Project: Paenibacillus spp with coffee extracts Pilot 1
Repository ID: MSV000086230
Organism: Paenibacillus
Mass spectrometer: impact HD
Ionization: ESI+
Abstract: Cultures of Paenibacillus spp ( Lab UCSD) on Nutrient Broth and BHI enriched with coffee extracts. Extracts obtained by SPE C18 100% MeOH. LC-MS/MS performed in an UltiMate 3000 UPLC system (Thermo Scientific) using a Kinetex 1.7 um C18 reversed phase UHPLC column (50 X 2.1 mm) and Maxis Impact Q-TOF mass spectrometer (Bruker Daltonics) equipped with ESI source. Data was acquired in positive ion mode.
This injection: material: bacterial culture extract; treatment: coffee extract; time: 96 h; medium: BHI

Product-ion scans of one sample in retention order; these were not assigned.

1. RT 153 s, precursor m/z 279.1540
69.0263 9
70.0219 15
84.0038 7
84.0403 8
86.0564 100
91.0152 8
98.9376 9
103.0176 6
107.0132 21
110.0357 7
119.0152 6
120.0469 78
121.0500 5
129.0700 7
136.0440 29
166.0584 10
169.1068 5
183.1243 7

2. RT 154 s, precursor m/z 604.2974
70.0214 15
116.0360 18
136.0443 58
169.1068 69
197.1049 68
227.0822 84
233.1087 72
261.1060 100
262.1093 18
326.1584 90
327.1612 18
342.1695 16
360.1816 39
441.2281 26
461.2340 16
489.2297 73
490.2326 23
604.2964 44

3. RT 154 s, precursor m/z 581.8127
86.0200 8
143.0512 13
143.0875 30
155.0528 14
171.0497 36
183.1242 35
211.1222 9
268.1123 11
353.2075 27
381.2031 11
411.7187 39
412.2210 18
438.2287 10
496.7567 100
497.2584 59
497.7592 15
555.2861 38
556.2887 11

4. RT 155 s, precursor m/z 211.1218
70.0215 39
86.0562 27
98.0221 28
110.0260 3
111.9913 5
114.0562 11
126.0457 4
127.0535 5
137.0401 5
138.0967 48
139.1000 3
153.0370 19
154.0448 100
155.0500 8
155.1254 14
183.1238 23
194.0938 4
211.1219 27

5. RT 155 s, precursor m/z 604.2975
70.0215 16
116.0358 19
136.0442 57
169.1067 69
197.1048 72
227.0821 81
233.1085 75
261.1058 100
262.1092 17
326.1586 85
327.1616 16
342.1691 15
360.1814 36
441.2275 24
461.2335 16
489.2295 68
490.2323 21
604.2960 36

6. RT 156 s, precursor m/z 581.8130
86.0199 12
143.0514 18
143.0874 35
155.0526 18
171.0498 56
183.1241 46
211.1224 15
268.1125 12
302.1567 16
353.2070 30
381.2030 12
411.7190 35
412.2196 17
496.7566 100
497.2587 56
497.7590 16
555.2863 43
556.2888 12

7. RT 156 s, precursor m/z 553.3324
70.0215 15
86.0558 4
120.0465 20
129.0695 6
130.0175 5
136.0444 28
147.0464 24
155.0528 6
171.0503 5
183.1241 21
211.1219 31
212.1244 4
227.0826 9
244.1102 100
245.0951 86
246.0970 9
283.1288 11
553.3318 7

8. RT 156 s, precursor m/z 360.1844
70.0215 36
84.0404 4
86.0565 10
104.0162 23
110.0353 9
120.0462 10
129.0696 9
136.0442 4
143.0867 3
153.0728 4
166.0596 3
169.1067 14
181.0718 7
183.1240 9
188.0458 10
201.0826 5
229.1343 100
230.1375 10

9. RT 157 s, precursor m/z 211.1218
70.0215 76
72.0013 11
86.0564 21
98.0223 27
110.0271 5
111.9916 5
114.0563 30
127.0543 7
137.0400 7
138.0967 63
153.0368 20
154.0449 100
155.0495 8
155.1255 13
166.0958 9
183.1241 25
194.0939 6
211.1216 40

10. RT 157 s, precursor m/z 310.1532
70.0215 34
84.0401 16
86.0563 4
98.9376 5
104.0163 28
110.0357 6
120.0468 25
129.0697 30
130.0540 26
147.0830 48
209.1058 4
217.1122 42
218.1147 5
226.1344 17
244.1469 100
245.1096 13
245.1496 10
300.1561 10

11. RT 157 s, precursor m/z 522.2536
86.0198 32
86.0563 4
129.0691 3
132.0695 4
136.0442 34
137.0475 4
143.0511 31
143.0874 5
144.0537 3
155.0526 3
171.0499 56
172.0529 5
189.0627 4
189.0990 17
193.0729 26
194.0760 3
302.1570 100
303.1597 16

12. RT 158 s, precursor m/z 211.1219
70.0216 100
72.0012 25
86.0564 8
98.0221 39
110.0314 7
111.9917 5
114.0565 57
127.0531 10
138.0968 92
139.1006 5
153.0373 12
154.0448 79
155.0492 5
155.1255 10
166.0944 12
183.1241 30
194.0932 10
211.1219 82

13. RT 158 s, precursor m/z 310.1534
70.0214 37
84.0405 17
86.0561 5
98.9372 7
104.0162 26
110.0356 8
120.0469 26
129.0696 36
130.0542 23
136.0442 9
147.0829 48
217.1119 43
218.1160 4
226.1345 17
244.1465 100
245.1109 12
245.1495 9
300.1552 10

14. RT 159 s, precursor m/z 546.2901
70.0216 11
116.0359 11
129.0694 4
136.0443 17
143.0875 12
171.0499 5
171.0862 7
183.1241 3
211.1221 4
233.1085 100
234.1115 16
261.1059 49
262.1084 9
268.1486 5
279.1186 18
280.1206 4
376.1767 17
377.1810 4

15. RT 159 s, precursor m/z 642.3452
70.0215 9
115.0519 14
118.0520 7
143.0878 6
198.1005 25
226.0981 99
227.1011 13
229.0981 6
258.0907 8
314.1578 7
355.1504 46
356.1528 10
357.1656 17
375.1781 10
455.2089 16
472.2348 100
473.2377 26
525.2629 6

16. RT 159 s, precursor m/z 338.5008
70.0214 27
84.0403 14
86.0564 9
110.0357 68
120.0470 17
129.0698 23
130.0537 14
147.0827 17
155.0631 6
183.1242 9
211.1212 6
217.1114 11
226.1342 6
229.1344 100
244.1468 35
248.1321 6
266.1444 7
313.1752 6

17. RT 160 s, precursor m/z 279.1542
86.0562 11
93.0312 2
103.0175 11
120.0468 100
121.0503 6
136.0444 2

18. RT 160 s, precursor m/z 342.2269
70.0215 27
86.0564 13
98.0222 2
183.1240 10
211.1223 3
229.1344 100
230.1377 7

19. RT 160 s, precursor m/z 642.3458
70.0213 13
115.0521 17
118.0522 7
143.0874 8
198.1005 27
217.0966 12
226.0981 100
227.1011 15
245.0941 8
258.0907 8
314.1572 15
355.1511 41
356.1522 8
357.1650 16
375.1772 10
455.2083 16
472.2350 80
473.2381 24

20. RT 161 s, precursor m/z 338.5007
70.0215 24
84.0403 7
86.0563 8
110.0356 30
120.0470 7
129.0698 10
130.0538 6
147.0829 9
155.0634 3
183.1240 9
211.1221 4
217.1115 4
226.1340 4
229.1345 100
244.1466 17
248.1318 3
266.1442 4
313.1729 3

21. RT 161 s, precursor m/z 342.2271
70.0216 33
86.0562 18
98.0224 2
110.0362 3
132.0700 2
183.1241 17
211.1222 3
229.1344 100
230.1376 7

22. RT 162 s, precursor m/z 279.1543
70.0214 7
72.0376 3
84.0403 10
86.0564 13
91.0153 4
103.0172 12
107.0131 13
119.0153 4
120.0468 100
121.0497 7
129.0697 21
130.0721 2
136.0442 17
183.1241 3
204.1150 5
210.1375 4
229.1343 5
256.1479 2

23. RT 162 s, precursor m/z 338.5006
70.0217 35
84.0404 15
86.0564 15
110.0356 67
120.0467 21
129.0700 25
130.0542 13
139.0926 5
147.0835 22
155.0634 6
183.1240 21
211.1217 9
217.1114 12
226.1339 7
229.1343 100
244.1467 38
266.1436 9
313.1746 7

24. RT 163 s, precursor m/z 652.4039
70.0215 4
147.0467 13
169.1067 18
170.1098 2
185.1402 7
197.1049 11
213.1380 13
227.0824 4
244.1104 100
245.1134 13
310.1989 14
311.2019 3
381.2768 3
409.2732 4
440.2440 12
441.2469 3

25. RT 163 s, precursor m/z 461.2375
70.0215 16
86.0564 2
101.0337 6
104.0159 4
113.0358 3
120.0469 3
157.0688 50
158.0716 5
183.1241 6
205.0777 22
206.0804 3
229.1345 100
230.1376 14
233.0753 2

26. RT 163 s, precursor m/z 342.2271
70.0215 84
84.0402 11
86.0564 52
110.0357 25
112.0519 5
120.0466 9
129.0702 13
132.0703 5
136.0444 4
153.1104 4
183.1240 100
184.1267 8
211.1227 10
227.1014 5
229.1346 79
230.1380 6
245.1671 9
323.1544 6

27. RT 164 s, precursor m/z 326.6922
70.0215 36
72.0376 18
84.0037 6
86.0564 26
115.0517 5
130.0176 34
147.0468 66
169.1068 58
183.1242 8
185.1399 50
186.1431 4
197.1050 17
211.1223 10
213.1380 25
227.0822 28
244.1103 100
245.1134 9
310.1991 9

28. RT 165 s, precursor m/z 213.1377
70.0219 42
72.0373 17
84.0397 18
86.0561 17
98.0214 18
110.0356 25
114.0566 22
115.0202 18
132.9260 14
138.0966 29
140.1133 35
154.0437 35
167.0326 38
170.0320 23
185.0468 16
195.0682 100
196.0698 15
211.1215 20

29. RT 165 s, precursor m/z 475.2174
70.0214 16
86.0564 5
104.0158 4
110.0355 3
120.0465 6
129.0697 6
153.0368 6
159.0303 4
159.0638 4
171.0498 42
172.0532 4
183.1239 9
219.0583 18
229.1345 100
230.1382 13
245.1100 5
302.1557 4
361.1880 5

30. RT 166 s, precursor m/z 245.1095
70.0215 20
91.0152 2
98.0220 6
103.0172 9
111.9912 4
120.0469 55
121.0500 3
125.0374 3
126.0458 4
131.0173 3
137.0401 4
148.0461 4
153.0370 15
154.0448 100
155.0480 5
172.0855 19
217.1117 6
245.1089 6

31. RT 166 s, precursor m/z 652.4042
70.0212 4
130.0175 2
147.0468 12
169.1068 18
170.1100 2
185.1400 8
197.1049 12
213.1381 14
214.1414 2
227.0824 4
244.1102 100
245.1129 14
310.1987 14
311.2027 2
381.2775 2
409.2733 3
440.2434 9
441.2455 3

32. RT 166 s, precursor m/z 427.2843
70.0215 29
72.0378 7
86.0563 15
110.0354 6
120.0469 10
129.0695 8
155.0528 20
169.1066 15
183.1239 23
185.1401 15
197.1050 5
211.1222 10
215.1172 100
216.1205 10
217.1124 14
244.1458 11
252.1159 6
337.2104 9

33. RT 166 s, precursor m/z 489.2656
70.0216 13
86.0567 6
110.0353 4
116.0361 8
120.0470 19
129.0697 10
136.0444 26
154.0446 7
183.1242 16
211.1216 14
217.1121 11
229.1349 19
233.1084 21
234.1114 4
245.1098 100
246.1129 17
261.1060 8
279.1188 8

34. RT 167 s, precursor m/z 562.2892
70.0215 8
104.0161 13
130.0540 8
141.0349 4
157.0688 4
175.0817 13
183.1243 3
185.0672 24
186.0702 2
203.0798 12
229.1344 100
230.1374 14
316.1190 4
360.1847 7

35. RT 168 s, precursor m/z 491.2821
70.0216 11
136.0444 43
137.0477 4
183.1239 4
229.1344 100
230.1376 14
235.1245 15
236.1277 3
245.1095 3

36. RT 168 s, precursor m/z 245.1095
70.0215 17
84.0402 4
98.0223 6
103.0173 10
120.0469 53
121.0499 4
126.0451 3
131.0181 3
137.0402 4
153.0370 13
154.0448 100
155.0477 5
160.0838 6
170.0697 4
172.0857 18
197.1040 3
217.1124 6
245.1101 6

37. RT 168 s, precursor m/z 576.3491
110.0357 36
116.0361 15
138.0351 9
178.1082 22
183.1241 67
184.1275 8
206.1063 6
211.1221 76
212.1250 10
223.1346 100
224.1375 14
229.1346 13
251.1321 81
252.1350 13
326.1948 36
327.1976 7
461.2816 14
576.3482 15

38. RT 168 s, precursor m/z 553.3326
70.0214 14
155.0529 11
183.1244 15
198.1003 7
211.1218 16
212.0811 32
226.0981 21
229.1345 100
230.1375 15
242.1307 9
286.1605 10
309.1321 13
325.1736 13
343.1850 8
357.2024 25
383.2196 14
440.2438 12
553.3300 11

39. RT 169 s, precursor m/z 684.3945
70.0215 3
86.0564 9
133.0289 4
185.1400 6
213.0653 9
215.1174 22
217.0969 4
230.0934 100
231.0963 12
243.1150 98
244.1184 14
328.2104 3
329.1693 7
342.1907 3
356.2073 45
357.2103 10
427.2846 6
455.2801 9

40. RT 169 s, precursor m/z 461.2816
70.0218 15
86.0564 9
110.0355 94
120.0465 9
129.0694 8
136.0441 11
138.0349 12
169.1066 12
178.1082 45
183.1236 16
206.1060 11
223.1342 100
224.1372 14
229.1341 12
251.1316 54
252.1344 8
263.1217 29
360.1802 17

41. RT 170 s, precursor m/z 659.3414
70.0215 5
120.0470 2
143.0877 2
169.0704 3
171.0863 4
217.1120 23
218.1154 4
245.0949 100
246.0983 13
268.1488 8
316.1527 2
387.2299 3
392.1733 6
415.2267 3
489.2293 14
490.2332 4

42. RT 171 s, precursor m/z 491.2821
70.0215 6
120.0469 17
136.0444 8
154.0448 6
217.1120 8
229.1344 16
230.1375 2
235.1243 3
245.1097 100
246.1130 13

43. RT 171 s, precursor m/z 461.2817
70.0216 20
86.0566 14
110.0356 98
120.0465 23
129.0698 15
136.0449 12
138.0350 11
169.1064 18
178.1079 48
183.1243 20
223.1344 100
224.1370 13
229.1332 13
245.1093 12
251.1320 61
263.1213 43
264.0849 14
360.1815 25

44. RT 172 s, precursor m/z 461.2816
70.0215 22
86.0563 16
110.0355 100
120.0470 23
129.0698 18
136.0446 15
138.0352 12
169.1068 16
178.1086 39
183.1245 21
211.1222 10
223.1347 85
224.1376 14
245.1103 17
251.1322 50
263.1216 36
264.0840 14
360.1805 19

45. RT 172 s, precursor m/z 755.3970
86.0565 8
167.0547 8
184.0833 14
201.1001 7
212.0811 70
213.0837 8
229.1346 100
230.1375 12
244.1099 38
245.1120 7
264.0850 48
309.1351 6
316.1384 8
343.1870 8
413.1957 6
440.2440 69
441.2469 18
527.2427 7

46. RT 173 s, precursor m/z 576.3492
110.0357 39
116.0361 15
138.0352 8
178.1083 23
183.1241 70
184.1272 10
206.1064 6
211.1221 73
212.1255 10
223.1346 100
224.1375 14
229.1346 12
251.1321 78
252.1350 11
326.1947 32
327.1980 6
461.2815 12
576.3486 12

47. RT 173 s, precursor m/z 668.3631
70.0214 6
167.0544 9
184.0833 12
195.0529 7
201.1005 9
212.0812 55
213.0839 7
229.0993 4
229.1347 100
230.1380 14
264.1178 4
309.1336 7
326.1587 6
343.1865 7
377.2100 3
423.2166 4
440.2438 35
441.2476 10

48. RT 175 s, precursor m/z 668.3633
70.0216 8
167.0537 8
183.1240 4
184.0831 13
195.0529 7
201.1007 11
212.0811 51
213.0835 6
229.1346 100
230.1383 14
244.1106 4
264.1170 3
309.1332 7
326.1589 6
343.1865 7
423.2166 3
440.2438 29
441.2462 7

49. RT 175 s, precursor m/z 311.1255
70.0214 7
91.0151 14
103.0173 10
107.0130 60
110.0357 9
112.9996 13
114.0075 20
119.0150 15
120.0469 95
121.0506 7
130.0332 8
136.0443 100
137.0477 6
146.0302 15
147.0374 6
195.0887 7
205.0741 9
238.1030 22

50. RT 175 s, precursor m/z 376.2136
70.0214 31
84.0404 3
86.0561 12
103.0177 5
110.0353 3
120.0467 68
121.0505 6
129.0699 6
169.0807 3
183.1245 9
185.1398 5
188.0461 3
214.1068 4
217.1118 12
229.1343 100
230.1370 9
245.1094 4
263.1218 4

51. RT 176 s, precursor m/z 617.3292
86.0561 43
120.0469 24
155.0532 23
157.0687 53
173.0659 91
183.1239 52
185.0675 92
211.1221 41
280.1493 36
298.1615 100
311.1261 23
316.1729 31
320.1471 38
417.2423 27
445.2379 48
477.9846 37
540.0032 89
558.0150 33

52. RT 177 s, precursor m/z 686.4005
112.0517 2
155.0529 2
157.0800 3
169.0817 5
197.0799 6
214.1084 2
229.1347 11
230.1378 1
413.2224 5
430.2500 2
441.2181 2
458.2446 2
556.2862 4
573.3129 11
574.3162 4
669.3737 12
670.3763 6
686.4002 100

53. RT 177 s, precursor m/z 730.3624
70.0216 9
129.0697 8
147.0831 12
217.1123 27
218.1154 4
226.1345 17
230.0936 4
244.1468 100
245.1098 6
245.1498 14
340.1210 20
341.1241 4
391.2256 5
459.2001 5
487.1960 3
488.2826 13
489.2853 4
730.3613 78

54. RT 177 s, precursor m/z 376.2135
70.0214 30
86.0562 7
98.0222 3
103.0176 4
110.0351 2
120.0469 79
121.0507 6
129.0701 3
169.1061 2
183.1240 10
188.0460 2
217.1124 11
229.1342 100
230.1375 8
245.1095 3
263.1223 3

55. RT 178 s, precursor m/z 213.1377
70.0213 3
72.0011 10
72.0375 42
81.0288 4
84.0401 17
84.9994 5
86.0561 19
98.0586 7
100.0383 11
112.0404 3
112.9994 13
114.0068 6
114.0565 25
140.1125 100
141.1158 6
168.1114 17
185.1392 9
213.1373 7

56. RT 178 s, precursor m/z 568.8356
70.0214 7
129.0698 7
133.0289 6
198.1009 4
213.0654 14
226.0982 21
227.1007 3
230.0934 100
231.0966 12
243.1190 3
329.1688 3
339.1912 13
340.1936 3
440.2450 2
468.2401 24
469.2428 7
553.3326 3
567.3119 3

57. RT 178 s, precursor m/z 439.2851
70.0215 17
86.0564 15
98.0223 4
116.0362 18
120.0468 4
126.0221 4
183.1241 100
184.1273 12
185.1380 2
188.0463 2
211.1222 75
212.1250 8
229.1347 16
324.2159 8
326.1941 6
439.2839 3

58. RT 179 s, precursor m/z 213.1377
70.0223 4
72.0012 18
72.0376 38
81.0292 4
84.0399 15
84.9993 7
86.0560 25
98.0585 8
100.0387 13
113.0002 15
114.0062 4
114.0567 24
140.1124 100
141.1153 5
154.0443 3
168.1112 15
185.1389 7
213.1380 4

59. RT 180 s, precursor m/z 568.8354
70.0216 7
86.0565 4
129.0698 7
133.0290 6
183.1245 3
198.1014 3
213.0654 14
226.0983 21
230.0933 100
231.0957 11
243.1174 3
329.1690 3
339.1909 14
340.1937 3
440.2442 3
468.2402 24
469.2430 7
553.3322 3

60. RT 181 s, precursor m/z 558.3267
70.0215 8
126.0220 6
166.0594 2
167.0910 3
171.1228 8
195.0889 5
199.1207 4
263.1219 100
264.1251 18
360.1812 88
361.1843 22
362.1865 2

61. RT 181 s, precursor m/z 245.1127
84.0037 14
84.0402 3
84.9991 6
86.0564 7
96.0431 5
97.0271 6
101.0332 6
112.9997 4
113.0724 45
120.0465 5
124.0786 5
141.0715 67
152.0781 13
154.0440 4
169.1066 64
170.1102 4
197.1048 100
198.1082 8

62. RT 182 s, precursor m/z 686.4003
112.0516 3
120.0470 2
155.0529 3
157.0798 4
169.0816 5
197.0796 7
229.1347 13
331.1489 3
413.2226 6
428.2069 5
430.2490 2
441.2193 3
556.2868 4
573.3137 11
574.3161 4
669.3736 13
670.3753 6
686.3998 100

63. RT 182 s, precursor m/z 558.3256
70.0215 13
120.0472 5
136.0444 33
155.0530 12
171.1223 8
183.1238 11
195.0888 5
217.1119 18
235.1246 13
244.1465 15
245.1098 7
252.1167 7
263.1219 100
264.1251 18
337.2116 19
360.1811 88
361.1845 21
365.2085 11

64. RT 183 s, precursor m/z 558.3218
70.0216 11
136.0444 51
155.0528 12
183.1245 11
217.1123 36
218.1156 6
235.1245 29
244.1469 25
245.1099 16
252.1166 9
263.1220 73
264.1251 13
337.2122 30
338.2149 7
360.1815 100
361.1848 22
365.2083 21
426.7451 9

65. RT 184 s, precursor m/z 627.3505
70.0216 8
127.0540 8
155.0528 27
183.1241 7
217.1121 25
229.1344 97
230.1377 15
245.1096 18
252.1160 6
270.1283 5
286.1611 42
287.1641 7
337.2116 7
383.2197 100
384.2228 24
399.1950 4
530.2949 9
627.3499 15

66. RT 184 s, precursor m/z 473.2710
70.0215 24
86.0565 3
112.0516 3
120.0468 11
127.0539 9
155.0527 14
169.1066 4
183.1240 8
217.1121 32
218.1153 5
229.1344 100
230.1378 14
245.1090 7
342.1905 3
376.2138 3
393.2161 3
410.2441 6
467.2673 4

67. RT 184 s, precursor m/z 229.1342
70.0221 17
84.9999 12
86.0564 100
91.0147 10
98.0587 17
112.9985 16
114.0089 16
114.0561 41
115.0620 10
120.0481 10
125.0368 13
126.0582 12
154.1303 50
155.0320 19
155.1341 10
181.0706 16
182.1293 18
227.1544 11

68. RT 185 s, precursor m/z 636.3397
70.0213 7
116.0361 10
120.0468 15
136.0444 10
211.1222 3
233.1084 100
233.1454 13
234.1119 17
234.1473 3
261.1057 62
261.1425 12
262.1088 12
262.1454 3
279.1181 18
280.1209 4
358.2014 6
376.1768 27
377.1795 7

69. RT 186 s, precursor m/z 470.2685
70.0214 18
120.0469 5
127.0537 9
155.0529 15
183.1240 7
217.1122 14
229.1342 100
230.1374 10
245.1094 5
254.1330 4
313.6794 3
342.1909 10
342.6931 4
382.2474 4
390.7202 4
410.2428 10
439.2708 3
467.2664 7

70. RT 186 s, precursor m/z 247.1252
72.0375 6
84.9993 5
91.0150 6
100.0384 4
103.0173 16
105.0333 8
112.9996 19
117.0355 6
118.0314 3
119.0381 3
120.0469 100
121.0500 5
129.0372 4
142.0471 3
156.0611 6
157.0728 4
174.1013 58
175.1046 5

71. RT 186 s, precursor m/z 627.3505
70.0216 10
120.0476 7
127.0537 8
155.0530 30
183.1239 8
217.1121 33
229.1346 100
230.1375 14
245.1093 23
246.1134 7
286.1609 45
302.1559 17
337.2121 8
383.2195 96
384.2229 23
530.2947 9
624.0349 8
627.3504 15

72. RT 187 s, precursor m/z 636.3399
70.0217 8
86.0562 3
116.0360 10
120.0471 17
136.0442 12
211.1223 4
233.1087 100
233.1451 16
234.1119 17
234.1476 4
261.1058 61
261.1421 14
262.1086 11
279.1182 17
280.1214 3
358.2014 5
376.1768 22
377.1800 6

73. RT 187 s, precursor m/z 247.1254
72.0378 6
84.9994 3
91.0149 6
100.0387 3
103.0173 14
105.0333 8
112.9994 21
117.0356 7
118.0320 3
120.0469 100
121.0506 6
129.0380 3
130.0339 3
142.0467 3
156.0607 6
157.0724 4
174.1014 51
175.1052 4

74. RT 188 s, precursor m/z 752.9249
215.1175 100
216.1208 12
226.0983 21
229.1346 24
316.1736 15
340.1503 36
344.1705 21
425.2443 12
453.2400 37
454.2440 9
522.2648 10
530.2943 10
540.2742 11
635.3505 19
636.3444 14
638.3514 25
653.3624 42
654.3650 16
